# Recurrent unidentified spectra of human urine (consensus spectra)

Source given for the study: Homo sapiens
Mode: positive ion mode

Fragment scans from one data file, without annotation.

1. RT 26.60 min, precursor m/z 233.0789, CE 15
66.081|46, 96.922|180, 114.843|45, 146.139|46,
147.088|42, 148.004|62, 173.078|81, 191.994|51,
206.975|85, 209.093|41, 209.981|379, 227.994|61,
228.991|47, 233.079|1000

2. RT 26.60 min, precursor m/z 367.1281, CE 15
107.967|39, 321.123|1000

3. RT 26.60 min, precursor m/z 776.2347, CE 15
130.171|54, 143.860|51, 178.225|79, 223.064|142,
225.066|53, 281.053|88, 297.083|187, 299.062|185,
355.071|354, 371.102|1000, 429.091|234, 445.121|348,
503.109|100, 651.678|52

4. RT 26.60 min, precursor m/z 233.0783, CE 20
84.960|88, 119.002|58, 145.017|85, 163.028|361,
175.132|51, 178.225|86, 189.044|237, 194.911|121,
195.909|59, 207.054|220, 209.978|103, 212.921|50,
215.089|73, 233.079|1000

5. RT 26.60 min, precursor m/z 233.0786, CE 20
78.896|60, 163.028|120, 170.034|59, 175.132|56,
181.038|90, 194.809|67, 204.054|161, 207.054|254,
230.070|70, 233.079|1000

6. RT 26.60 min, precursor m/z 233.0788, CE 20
84.960|123, 119.002|57, 145.018|84, 153.029|51,
163.028|378, 186.044|63, 189.044|191, 194.912|121,
207.055|338, 209.980|87, 210.900|54, 213.921|55,
215.090|54, 233.080|1000

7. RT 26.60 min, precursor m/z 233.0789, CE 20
84.960|121, 119.002|74, 145.018|90, 153.029|104,
163.028|285, 189.043|180, 194.911|156, 207.055|251,
209.979|74, 210.899|63, 212.921|92, 215.089|73,
224.921|70, 233.079|1000

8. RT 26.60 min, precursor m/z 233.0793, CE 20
84.960|113, 119.002|97, 137.012|60, 153.029|67,
163.028|359, 178.228|71, 181.039|53, 186.044|67,
189.044|119, 194.912|102, 207.055|294, 209.979|76,
212.922|70, 233.080|1000

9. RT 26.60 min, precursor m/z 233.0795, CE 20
84.960|77, 119.002|71, 145.017|85, 163.028|244,
185.925|41, 189.044|154, 193.073|41, 194.911|125,
207.054|227, 211.978|39, 215.089|65, 217.926|48,
229.884|45, 233.079|1000

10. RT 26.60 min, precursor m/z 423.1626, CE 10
239.148|29, 405.357|8, 407.337|17, 423.163|1000

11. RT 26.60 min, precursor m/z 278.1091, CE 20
51.953|40, 80.948|62, 88.098|38, 111.004|38,
114.139|37, 131.830|22, 166.813|36, 210.906|36,
233.071|56, 234.075|41, 234.752|26, 254.895|74,
276.229|37, 278.109|1000

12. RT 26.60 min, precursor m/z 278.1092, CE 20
73.991|27, 80.948|49, 90.977|40, 135.874|29,
147.832|19, 214.875|30, 228.915|29, 233.071|33,
234.074|38, 250.049|29, 252.746|28, 278.109|1000

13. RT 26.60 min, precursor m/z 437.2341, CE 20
76.059|16, 110.050|15, 140.963|10, 145.046|9,
162.168|11, 172.976|11, 187.917|9, 220.935|36,
274.259|16, 288.922|32, 303.183|15, 362.706|15,
426.427|15, 437.237|1000

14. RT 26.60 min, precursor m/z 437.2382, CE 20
90.977|23, 102.970|14, 154.075|23, 160.992|27,
169.081|21, 170.064|24, 186.046|21, 220.935|73,
288.922|81, 334.887|24, 374.343|25, 422.070|22,
435.030|18, 437.236|1000

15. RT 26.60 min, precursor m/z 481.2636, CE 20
80.948|45, 82.945|47, 90.977|58, 97.893|49,
188.085|49, 251.899|55, 268.873|53, 283.152|48,
301.876|79, 332.821|71, 333.818|53, 412.311|55,
429.719|48, 481.263|1000

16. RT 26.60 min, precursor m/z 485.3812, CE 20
69.958|13, 94.963|14, 96.074|24, 129.065|22,
129.119|22, 182.166|22, 220.935|25, 311.229|24,
369.017|24, 485.382|1000

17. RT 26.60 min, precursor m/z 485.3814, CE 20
108.952|13, 133.860|16, 159.139|15, 174.976|14,
229.230|15, 261.183|16, 276.693|16, 306.910|12,
322.688|14, 347.899|16, 396.051|14, 397.792|13,
423.263|15, 485.382|1000

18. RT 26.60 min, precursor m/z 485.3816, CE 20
60.012|25, 68.965|28, 80.022|29, 81.913|27,
178.213|31, 205.000|28, 269.246|29, 307.380|25,
328.698|30, 374.424|32, 384.083|28, 402.201|32,
443.746|29, 485.382|1000

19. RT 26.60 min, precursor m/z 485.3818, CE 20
59.972|19, 95.900|16, 113.121|10, 132.009|12,
147.885|11, 212.198|19, 343.294|14, 387.158|19,
443.730|16, 451.264|18, 485.382|1000

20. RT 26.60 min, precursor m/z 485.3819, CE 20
107.968|9, 154.830|17, 264.056|15, 289.963|22,
323.135|16, 379.986|15, 427.121|16, 483.458|16,
483.716|16, 485.382|1000

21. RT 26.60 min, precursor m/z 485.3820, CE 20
56.944|49, 57.889|52, 94.952|48, 107.852|28,
178.227|75, 216.804|50, 244.215|41, 277.865|46,
294.345|52, 294.792|57, 329.844|35, 331.701|49,
354.676|28, 485.382|1000

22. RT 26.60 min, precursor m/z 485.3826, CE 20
56.908|9, 82.994|15, 185.786|17, 198.095|14,
224.767|16, 234.272|15, 260.812|10, 337.266|14,
455.463|17, 485.381|1000

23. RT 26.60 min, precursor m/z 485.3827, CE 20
65.993|12, 85.876|11, 89.060|16, 171.809|12,
178.230|12, 185.210|12, 263.155|11, 290.193|12,
364.942|12, 375.719|15, 435.499|14, 436.119|12,
439.845|12, 485.382|1000

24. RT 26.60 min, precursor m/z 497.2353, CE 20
129.106|30, 133.086|29, 143.090|28, 175.032|28,
176.027|29, 178.215|32, 270.028|30, 283.177|33,
360.657|30, 440.210|35, 441.210|69, 452.267|28,
491.808|32, 497.237|1000

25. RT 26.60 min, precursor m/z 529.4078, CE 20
55.083|24, 87.905|26, 133.086|26, 156.012|31,
253.255|26, 282.042|26, 388.993|22, 395.790|25,
411.718|16, 481.782|26, 529.409|1000

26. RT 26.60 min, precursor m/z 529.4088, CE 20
54.971|17, 89.060|24, 90.977|29, 133.087|21,
140.125|18, 166.790|11, 326.798|19, 466.412|16,
468.944|19, 529.408|1000

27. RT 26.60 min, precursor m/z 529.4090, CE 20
58.076|33, 82.870|18, 90.876|30, 111.054|31,
151.993|31, 178.226|48, 209.086|30, 244.242|28,
251.283|30, 529.409|1000

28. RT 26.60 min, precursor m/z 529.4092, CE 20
59.952|19, 62.959|18, 89.060|41, 105.068|31,
121.096|18, 173.984|32, 210.091|33, 219.234|21,
237.043|33, 257.305|29, 385.330|36, 529.408|1000

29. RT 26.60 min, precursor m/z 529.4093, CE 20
77.908|22, 90.977|46, 98.021|13, 99.003|14,
103.926|23, 108.904|24, 114.047|16, 115.998|14,
118.056|13, 120.071|22, 214.004|23, 230.936|27,
272.743|24, 529.409|1000

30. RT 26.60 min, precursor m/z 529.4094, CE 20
53.064|34, 64.024|34, 133.086|45, 178.230|60,
185.228|37, 303.282|34, 342.159|31, 372.979|31,
411.793|33, 444.274|31, 504.702|20, 510.833|34,
512.389|42, 529.409|1000

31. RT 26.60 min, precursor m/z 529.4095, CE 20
89.060|29, 90.977|24, 92.069|21, 133.086|27,
194.135|21, 289.124|20, 296.140|22, 328.406|21,
375.978|21, 376.038|23, 385.959|20, 409.883|21,
477.164|27, 529.408|1000

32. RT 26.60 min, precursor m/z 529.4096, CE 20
77.958|26, 90.977|40, 119.836|16, 120.004|22,
149.982|27, 164.185|15, 183.159|26, 234.831|19,
249.179|19, 403.679|27, 488.716|25, 491.441|26,
513.737|29, 529.408|1000

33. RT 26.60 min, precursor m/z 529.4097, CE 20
89.060|24, 90.977|26, 129.026|14, 133.086|20,
158.180|11, 173.879|11, 189.193|13, 193.078|21,
251.900|20, 331.242|22, 527.733|20, 529.408|1000

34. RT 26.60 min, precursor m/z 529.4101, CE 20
53.913|25, 127.153|19, 157.938|25, 232.908|24,
238.970|21, 239.289|24, 345.759|23, 399.749|13,
404.481|25, 411.675|20, 437.792|24, 505.522|25,
529.408|1000

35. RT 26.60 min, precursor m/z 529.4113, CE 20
52.984|14, 86.899|30, 128.942|25, 135.918|29,
193.960|18, 212.201|26, 219.158|28, 230.001|26,
305.914|16, 529.408|1000

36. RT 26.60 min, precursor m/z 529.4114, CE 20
56.973|36, 67.001|35, 67.991|38, 93.926|38,
105.992|38, 181.009|35, 216.213|35, 249.315|35,
312.797|35, 355.079|38, 368.909|44, 521.205|38,
524.075|41, 529.408|1000

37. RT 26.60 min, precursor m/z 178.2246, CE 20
109.969|268, 112.966|142, 114.971|348, 119.085|156,
127.980|636, 132.959|133, 137.082|88, 137.923|202,
137.964|268, 137.987|125, 145.990|296, 150.996|162,
155.933|376, 155.975|1000

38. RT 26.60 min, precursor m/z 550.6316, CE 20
82.921|17, 90.091|26, 90.875|28, 94.067|26,
101.917|16, 193.893|30, 224.155|20, 302.874|25,
304.674|30, 419.244|29, 487.951|28, 495.266|103,
501.845|30, 550.628|1000

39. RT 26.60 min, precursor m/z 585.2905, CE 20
89.060|88, 114.062|36, 237.128|66, 240.799|55,
243.842|66, 255.201|63, 288.921|59, 293.012|68,
472.495|66, 477.580|61, 491.969|55, 534.739|66,
581.415|62, 585.289|1000

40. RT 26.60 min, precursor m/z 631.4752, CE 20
54.985|36, 89.060|56, 138.830|49, 206.045|43,
229.265|32, 240.938|40, 331.162|45, 445.344|53,
507.055|51, 513.623|52, 569.849|43, 592.202|51,
631.477|1000

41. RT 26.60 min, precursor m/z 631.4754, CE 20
152.008|52, 282.861|50, 363.744|48, 428.159|50,
586.908|50, 627.980|56, 631.476|1000

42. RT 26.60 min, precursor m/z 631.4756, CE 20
82.968|25, 133.086|40, 167.969|34, 324.942|31,
401.753|35, 422.024|36, 454.320|33, 606.322|33,
623.993|34, 631.477|1000

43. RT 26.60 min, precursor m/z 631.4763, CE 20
62.901|47, 75.056|42, 133.086|45, 139.974|42,
293.257|41, 347.234|45, 372.796|77, 384.089|49,
391.806|44, 424.152|43, 483.423|39, 497.736|40,
532.523|43, 631.477|1000

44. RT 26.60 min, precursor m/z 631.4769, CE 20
106.067|28, 115.867|31, 136.025|29, 178.229|55,
284.098|28, 332.337|29, 353.297|31, 382.454|29,
497.213|29, 508.103|30, 520.696|29, 561.191|33,
601.251|28, 631.477|1000

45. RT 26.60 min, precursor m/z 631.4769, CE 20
89.060|35, 133.086|37, 134.088|25, 138.125|23,
142.152|25, 146.899|25, 225.226|25, 226.243|25,
263.704|25, 337.770|27, 360.674|27, 387.296|25,
495.936|23, 631.477|1000

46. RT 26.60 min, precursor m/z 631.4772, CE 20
91.864|26, 128.114|35, 227.970|35, 279.161|37,
302.914|40, 329.016|41, 347.244|39, 351.777|25,
399.230|39, 444.823|41, 461.664|47, 576.072|38,
576.854|27, 631.477|1000

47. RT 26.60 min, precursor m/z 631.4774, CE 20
51.992|17, 53.970|21, 195.036|37, 247.259|23,
294.849|33, 347.938|17, 432.793|17, 553.050|34,
584.563|31, 631.477|1000

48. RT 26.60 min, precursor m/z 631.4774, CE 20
55.968|62, 60.062|31, 65.885|50, 82.866|55,
98.030|58, 127.848|65, 140.878|58, 156.988|36,
164.877|61, 197.208|42, 468.110|72, 550.150|60,
598.205|65, 631.476|1000

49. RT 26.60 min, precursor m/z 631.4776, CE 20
92.895|33, 96.872|63, 137.130|68, 177.136|43,
198.817|61, 204.175|60, 357.748|65, 378.734|51,
385.337|66, 395.892|63, 425.790|61, 438.327|63,
472.732|69, 631.478|1000

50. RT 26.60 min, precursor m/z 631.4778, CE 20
100.137|41, 116.981|37, 133.086|59, 175.193|38,
263.741|40, 271.284|39, 279.919|41, 282.303|40,
336.101|42, 391.808|42, 460.368|42, 463.955|39,
510.938|39, 631.477|1000

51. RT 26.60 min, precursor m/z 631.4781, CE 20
69.920|35, 89.060|37, 144.842|37, 259.734|35,
263.167|32, 424.431|39, 477.889|41, 480.376|36,
486.932|36, 494.072|39, 549.447|40, 569.495|38,
631.477|1000

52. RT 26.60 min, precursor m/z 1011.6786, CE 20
87.038|23, 89.054|38, 133.081|44, 177.107|17,
184.068|11, 226.946|18, 283.259|14, 311.290|51,
312.293|56, 313.296|23, 366.927|18, 370.939|31,
534.868|9, 1011.678|1000

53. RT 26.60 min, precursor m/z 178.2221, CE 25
88.021|405, 95.899|245, 96.896|184, 127.980|442,
132.102|210, 137.923|240, 150.996|203, 153.937|184,
154.936|1000, 155.933|595, 155.975|339, 172.946|329,
174.156|181, 178.226|317

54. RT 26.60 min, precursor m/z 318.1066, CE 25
154.029|97, 195.001|94, 235.852|94, 253.863|531,
253.883|107, 254.862|103, 271.873|89, 271.893|213,
276.879|91, 276.898|102, 293.075|141, 294.910|135,
295.091|1000, 318.106|135

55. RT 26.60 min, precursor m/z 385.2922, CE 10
362.026|13, 385.292|1000

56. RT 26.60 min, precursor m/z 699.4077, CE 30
57.069|16, 71.085|20, 85.100|9, 89.059|36,
95.085|10, 105.000|22, 133.085|21, 264.268|29,
311.294|78, 312.297|19, 317.208|9, 331.187|170,
359.166|10, 699.407|1000

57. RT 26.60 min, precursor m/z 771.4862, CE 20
89.059|35, 133.085|34, 136.047|11, 184.073|140,
195.002|53, 195.098|59, 283.263|6, 311.294|19,
489.355|17, 515.370|23, 771.486|1000

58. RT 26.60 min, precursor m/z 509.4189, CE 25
90.977|47, 194.863|48, 214.918|47, 220.936|89,
231.772|48, 232.929|86, 269.881|48, 318.876|55,
336.888|66, 372.428|53, 401.476|50, 439.845|79,
498.501|45, 509.419|1000

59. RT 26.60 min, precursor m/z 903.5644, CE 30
286.986|77, 298.980|8, 316.991|6, 341.301|7,
903.564|1000

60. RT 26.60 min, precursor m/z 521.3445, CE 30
89.057|5, 383.255|10, 521.345|1000

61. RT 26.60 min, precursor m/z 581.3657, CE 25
59.046|5, 89.057|14, 121.062|11, 133.083|9,
165.088|5, 283.261|6, 376.958|8, 581.366|1000

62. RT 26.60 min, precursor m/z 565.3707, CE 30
564.646|7, 565.372|1000

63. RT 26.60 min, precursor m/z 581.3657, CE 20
89.057|12, 121.062|7, 133.083|11, 165.089|6,
226.949|6, 283.261|7, 376.959|6, 444.946|8,
581.366|1000

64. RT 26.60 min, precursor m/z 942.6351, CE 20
71.080|155, 85.096|111, 87.039|426, 89.055|849,
131.065|232, 133.081|1000, 175.092|196, 177.107|439,
219.118|73, 221.134|96, 247.201|133, 273.217|67,
291.228|372, 335.254|94

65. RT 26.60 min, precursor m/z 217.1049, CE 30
80.948|17, 152.939|12, 175.955|6, 217.105|1000

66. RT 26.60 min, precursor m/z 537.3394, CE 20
89.057|15, 121.062|9, 133.083|14, 165.089|9,
299.060|10, 300.060|9, 504.108|5, 537.340|1000

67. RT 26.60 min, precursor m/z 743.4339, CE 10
743.434|1000, 743.614|9

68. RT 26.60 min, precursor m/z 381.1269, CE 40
80.948|99, 87.988|66, 90.977|61, 111.863|33,
171.062|65, 173.079|1000, 184.889|179, 228.998|118,
230.993|72, 261.157|47, 262.974|51, 265.185|33,
329.245|41

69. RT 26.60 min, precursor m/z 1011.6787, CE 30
80.942|17, 87.038|28, 89.054|54, 90.971|21,
133.080|31, 184.068|15, 283.258|21, 286.986|28,
308.967|35, 311.290|71, 312.293|63, 313.296|23,
370.939|48, 1011.679|1000

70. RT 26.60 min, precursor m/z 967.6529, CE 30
59.043|7, 87.038|11, 89.054|28, 133.081|13,
184.068|13, 226.947|6, 286.986|75, 287.990|6,
311.290|19, 312.294|20, 313.297|15, 320.962|13,
683.380|9, 967.652|1000

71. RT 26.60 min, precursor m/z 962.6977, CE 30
87.039|36, 89.054|227, 133.081|99, 311.290|1000,
312.294|48

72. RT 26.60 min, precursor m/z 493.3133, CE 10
89.057|6, 133.084|10, 165.089|5, 177.110|5,
288.921|24, 356.908|16, 424.896|36, 485.338|5,
493.314|1000

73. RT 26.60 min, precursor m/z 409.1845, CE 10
344.797|11, 367.813|11, 368.865|11, 409.184|1000

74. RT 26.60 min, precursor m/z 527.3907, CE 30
89.060|52, 90.977|33, 118.908|20, 133.086|43,
173.078|31, 178.214|30, 184.889|28, 199.074|21,
228.998|112, 229.994|19, 230.993|37, 310.913|19,
442.787|17, 527.391|1000

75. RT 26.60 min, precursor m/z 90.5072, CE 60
57.935|1000, 74.938|37

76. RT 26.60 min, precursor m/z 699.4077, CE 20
89.059|23, 104.999|9, 133.085|24, 283.262|6,
311.294|57, 312.297|9, 359.166|23, 699.407|1000

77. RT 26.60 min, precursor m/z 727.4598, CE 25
89.059|23, 133.085|14, 149.044|11, 184.072|32,
221.084|12, 264.268|19, 299.061|14, 317.208|12,
357.203|33, 358.206|30, 358.234|15, 359.219|84,
369.351|30, 727.460|1000

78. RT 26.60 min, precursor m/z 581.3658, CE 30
59.046|5, 89.057|15, 90.974|7, 121.062|13,
133.083|7, 283.261|8, 308.970|7, 376.958|8,
581.366|1000

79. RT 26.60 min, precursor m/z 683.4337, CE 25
89.059|16, 184.072|18, 221.084|25, 225.042|25,
239.094|32, 264.268|170, 265.271|37, 282.279|18,
299.061|17, 341.017|27, 355.069|74, 359.028|95,
429.088|62, 683.434|1000

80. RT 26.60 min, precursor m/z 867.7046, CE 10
866.690|5, 867.704|1000

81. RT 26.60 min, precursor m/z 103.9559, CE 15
58.065|34, 60.958|117, 62.929|1000, 72.009|127,
81.015|361, 90.020|124, 92.040|61, 100.025|37,
103.956|201

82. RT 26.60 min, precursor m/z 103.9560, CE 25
58.065|36, 60.958|104, 62.929|1000, 90.020|43,
103.956|35

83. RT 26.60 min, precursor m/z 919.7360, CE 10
59.059|20, 919.735|1000

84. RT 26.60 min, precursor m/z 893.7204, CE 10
893.720|1000

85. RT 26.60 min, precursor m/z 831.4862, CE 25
89.059|115, 133.085|85, 149.044|95, 184.072|189,
221.083|160, 239.094|153, 281.050|111, 283.018|235,
299.061|249, 311.294|346, 312.297|78, 355.069|565,
359.028|108, 831.486|1000

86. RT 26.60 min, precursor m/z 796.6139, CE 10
184.072|17, 227.199|391, 228.203|21, 796.614|1000

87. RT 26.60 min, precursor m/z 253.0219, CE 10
184.889|395, 207.016|1000, 248.043|32, 253.022|73

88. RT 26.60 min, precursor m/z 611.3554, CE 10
355.069|23, 356.070|27, 357.067|6, 485.347|9,
611.355|1000

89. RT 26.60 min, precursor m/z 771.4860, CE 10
771.486|1000, 771.604|10

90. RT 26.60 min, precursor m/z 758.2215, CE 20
149.044|147, 184.073|327, 221.084|240, 225.042|102,
239.094|211, 281.051|458, 283.263|125, 299.061|1000,
300.061|125, 355.069|372, 359.028|262, 415.036|232,
429.088|371, 503.107|190

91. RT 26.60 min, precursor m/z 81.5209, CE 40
56.965|1000, 70.013|62, 79.018|159
